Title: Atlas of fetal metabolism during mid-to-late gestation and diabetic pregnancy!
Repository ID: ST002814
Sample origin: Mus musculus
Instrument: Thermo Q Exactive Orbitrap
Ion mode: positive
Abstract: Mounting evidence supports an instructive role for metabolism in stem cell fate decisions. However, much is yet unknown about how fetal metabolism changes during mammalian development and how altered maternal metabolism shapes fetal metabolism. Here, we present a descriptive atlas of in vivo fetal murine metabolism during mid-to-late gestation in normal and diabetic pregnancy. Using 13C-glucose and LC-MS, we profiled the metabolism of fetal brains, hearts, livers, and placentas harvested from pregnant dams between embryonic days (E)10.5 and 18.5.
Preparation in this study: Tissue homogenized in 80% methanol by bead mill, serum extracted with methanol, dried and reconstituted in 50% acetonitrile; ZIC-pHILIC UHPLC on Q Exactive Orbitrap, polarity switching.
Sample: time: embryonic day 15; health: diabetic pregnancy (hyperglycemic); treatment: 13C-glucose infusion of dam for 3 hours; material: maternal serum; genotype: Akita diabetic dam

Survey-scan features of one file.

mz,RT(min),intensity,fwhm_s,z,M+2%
669.177,6.86,1.0e5,21,-,-
179.040,6.86,9.5e4,12,-,-
446.052,6.86,9.2e4,15,-,-
188.091,6.86,9.0e4,18,-,-
444.055,6.86,8.7e4,12,-,-
293.097,6.86,8.5e4,24,-,-
79.229,6.86,8.3e4,15,-,-
290.063,6.86,8.1e4,15,-,-
292.102,6.86,7.9e4,24,-,-
336.052,6.86,7.9e4,12,-,-
79.007,6.86,6.9e4,12,-,-
350.100,6.86,6.7e4,15,-,-
79.451,6.86,6.6e4,12,-,-
177.043,6.86,6.5e4,15,-,-
448.048,6.86,6.4e4,12,-,-
218.102,6.86,5.3e4,21,-,-
306.029,6.86,4.4e4,24,-,-
220.063,6.86,4.2e4,24,-,-
168.069,6.86,3.4e4,24,-,-
237.106,6.91,3.3e5,18,1,-
216.086,6.91,2.7e5,21,-,-
212.063,6.91,2.6e5,21,-,-
212.084,6.91,2.5e5,30,-,-
212.175,6.91,2.2e5,21,-,-
88.040,6.91,1.8e5,15,-,-
332.094,6.91,1.8e5,18,-,-
212.105,6.91,1.8e5,30,-,-
367.133,6.91,1.7e5,27,-,-
176.091,6.91,1.7e5,21,-,-
282.066,6.91,1.6e5,27,-,-
306.147,6.91,1.6e5,21,-,-
179.054,6.91,1.5e5,12,-,-
308.113,6.91,1.3e5,24,-,-
208.063,6.91,1.1e5,21,-,-
303.138,6.91,1.0e5,12,-,-
282.172,6.91,1.0e5,24,-,-
429.169,6.91,9.5e4,12,-,-
400.243,6.91,8.9e4,70,-,-
493.204,6.91,8.8e4,33,-,-
306.074,6.91,8.7e4,15,-,-
